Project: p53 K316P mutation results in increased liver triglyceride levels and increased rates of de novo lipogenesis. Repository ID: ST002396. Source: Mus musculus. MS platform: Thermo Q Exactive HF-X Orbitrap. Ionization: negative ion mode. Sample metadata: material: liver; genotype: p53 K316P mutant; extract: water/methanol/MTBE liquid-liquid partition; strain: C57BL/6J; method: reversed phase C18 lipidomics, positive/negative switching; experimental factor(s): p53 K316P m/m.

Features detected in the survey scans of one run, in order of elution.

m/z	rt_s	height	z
886.5547	753	1.8e5	-
397.0104	753	1.7e5	-
711.6282	754	5.0e5	-
986.7595	754	4.4e5	1
863.5276	754	3.8e5	-
811.5338	754	3.4e5	-
1123.7806	754	3.1e5	-
718.6139	754	2.3e5	-
843.0670	754	1.5e5	-
1005.7740	754	1.4e5	-
473.0042	754	1.3e5	-
519.0263	754	1.2e5	-
699.4983	754	1.1e5	-
430.9952	754	1.0e5	-
309.1743	755	9.1e5	1
863.7187	755	5.0e5	-
341.1092	755	4.0e5	-
441.2531	755	3.5e5	-
337.2059	755	3.4e5	-
321.2107	755	3.3e5	-
961.7477	755	2.7e5	-
485.2797	755	2.3e5	-
1665.9578	755	2.0e5	-
242.1762	755	1.9e5	-
423.3276	755	1.8e5	-
248.9605	755	1.2e5	-
529.0111	755	1.1e5	-
375.0067	755	9.3e4	-
1009.7489	757	7.7e5	1
728.6341	757	5.9e5	-
696.6087	757	5.0e5	-
738.6625	757	4.7e5	1
692.6573	757	4.1e5	-
397.2269	757	4.0e5	1
885.5508	757	3.6e5	-
326.1880	757	2.4e5	-
350.1260	757	1.8e5	-
747.6312	757	1.5e5	-
941.6953	758	9.4e5	1
722.6679	758	6.8e5	1
758.6450	758	5.6e5	-
706.6375	758	5.5e5	1
729.6384	758	4.5e5	-
736.6078	758	3.4e5	-
863.6762	758	3.0e5	1
660.6314	758	3.0e5	-
1009.6854	758	2.9e5	-
890.6983	758	2.2e5	-
421.2275	758	1.6e5	-
1036.7703	758	1.4e5	-
523.0014	758	1.3e5	-
1202.8405	758	1.3e5	-
500.0423	758	1.0e5	-
428.9975	758	9.9e4	-
424.9860	758	8.6e4	-
471.0076	758	8.3e4	-
330.9817	758	8.1e4	-
379.0195	758	6.6e4	-
332.9979	760	1.2e5	-
279.0068	760	1.0e5	-
723.4997	760	9.8e4	-
493.0107	760	7.2e4	-
761.4794	761	3.3e5	-
1466.9767	761	2.2e5	-
724.6478	761	1.9e5	-
710.6314	761	1.4e5	-
235.9261	761	1.2e5	-
661.5188	761	1.1e5	-
477.0166	761	9.8e4	-
863.5926	761	9.3e4	-
403.0198	761	8.7e4	-
381.0158	761	8.6e4	-
226.9936	761	8.2e4	-
401.0224	761	7.0e4	-
748.6084	762	1.0e6	1
779.5393	762	4.6e5	1
759.4805	762	4.5e5	-
769.5107	762	3.7e5	1
378.3749	762	3.5e5	-
812.6554	762	2.9e5	-
280.9398	762	1.6e5	-
738.5090	762	1.5e5	-
529.3060	762	1.3e5	-
499.0206	762	1.1e5	-
376.9856	762	1.0e5	-
439.0017	762	1.0e5	-
449.0229	762	9.5e4	-
427.0203	762	9.3e4	-
292.9840	762	8.7e4	-
419.0330	762	8.6e4	-
342.9811	762	8.5e4	-
362.9889	762	7.4e4	-
334.9944	762	7.2e4	-
664.6263	764	6.5e5	1
784.6244	764	2.7e5	-
700.6027	764	2.0e5	-
1124.7861	764	1.9e5	-
832.6064	764	1.3e5	-
537.0174	764	1.1e5	-
517.0108	764	1.0e5	-
496.0998	764	1.0e5	-
471.0255	764	1.0e5	-
514.9958	764	1.0e5	-
436.9856	764	9.6e4	-
318.9821	764	9.5e4	-
513.0177	764	9.3e4	-
531.0270	764	9.1e4	-
500.9981	764	9.1e4	-
465.0167	764	8.9e4	-
864.5441	764	8.9e4	-
491.0141	764	8.4e4	-
890.6881	765	9.1e5	1
916.7037	765	5.2e5	1
870.7055	765	5.1e5	1
824.6995	765	4.5e5	1
862.5867	765	2.8e5	-
830.6656	765	2.5e5	-
732.6306	765	1.8e5	-
420.9916	765	1.4e5	-
1149.7954	765	1.2e5	-
442.9945	765	1.1e5	-
421.0113	765	1.1e5	-
469.0294	765	1.1e5	-
788.5481	765	1.0e5	-
1185.8361	765	9.0e4	-
456.9920	765	8.7e4	-
262.9946	765	7.5e4	-
502.9954	765	7.1e4	-
434.9880	765	6.7e4	-
1004.7710	766	7.1e5	1
1030.7863	766	5.6e5	1
1418.9233	766	1.4e5	-
331.0216	766	9.8e4	-
1217.8348	768	1.0e5	-
416.9977	768	8.6e4	-
1463.9585	769	1.9e5	1
714.5095	769	1.0e5	-
466.9954	769	8.7e4	-
565.0112	769	7.1e4	-
1012.7760	771	3.7e5	1
515.0335	771	1.1e5	-
827.7032	772	1.0e6	1
682.6368	772	7.7e5	1
736.6845	772	6.5e5	1
636.6313	772	4.1e5	-
680.6569	772	3.6e5	-
1494.9528	772	3.1e5	-
772.6612	772	2.1e5	-
1100.7785	772	1.4e5	-
324.9910	772	1.4e5	-
204.9890	772	1.4e5	-
706.6731	772	1.3e5	-
356.9982	772	1.2e5	-
497.0047	772	1.1e5	-
1161.8019	772	1.1e5	-
415.0205	772	1.0e5	-
276.9912	772	1.0e5	-
329.0036	772	9.2e4	-
320.9972	772	8.6e4	-
649.0452	773	2.8e5	-
726.6635	773	2.0e5	-
492.9915	773	1.2e5	-
298.0721	773	1.2e5	-
770.0783	773	1.1e5	-
828.6542	775	4.9e5	1
862.6090	775	4.8e5	1
1367.9023	775	2.5e5	1
1265.9813	775	1.7e5	-
249.9783	775	1.5e5	-
861.0564	775	1.4e5	-
463.0012	775	1.4e5	-
547.0020	775	1.3e5	-
368.9976	775	1.2e5	-
250.9947	775	1.2e5	-
236.9958	775	1.2e5	-
383.0144	775	1.2e5	-
733.0316	775	1.0e5	-
340.9839	775	1.0e5	-
323.0132	775	9.6e4	-
870.6399	776	6.5e5	-
1799.1161	776	4.4e5	-
618.6193	776	4.4e5	-
738.6625	776	3.3e5	-
1387.1566	776	3.0e5	-
525.0179	776	3.0e5	-
804.5755	776	2.4e5	-
242.9865	776	2.3e5	-
764.5234	776	2.0e5	-
779.6013	776	2.0e5	-
743.5461	776	1.9e5	-
1216.8296	776	1.8e5	-
855.5972	776	1.8e5	-
1417.9175	776	1.6e5	-
469.0109	776	1.6e5	-
909.0363	776	1.5e5	-
354.2043	776	1.5e5	-
461.0044	776	1.4e5	-
511.0015	776	1.4e5	-
1666.9566	776	1.3e5	-
503.0146	776	1.3e5	-
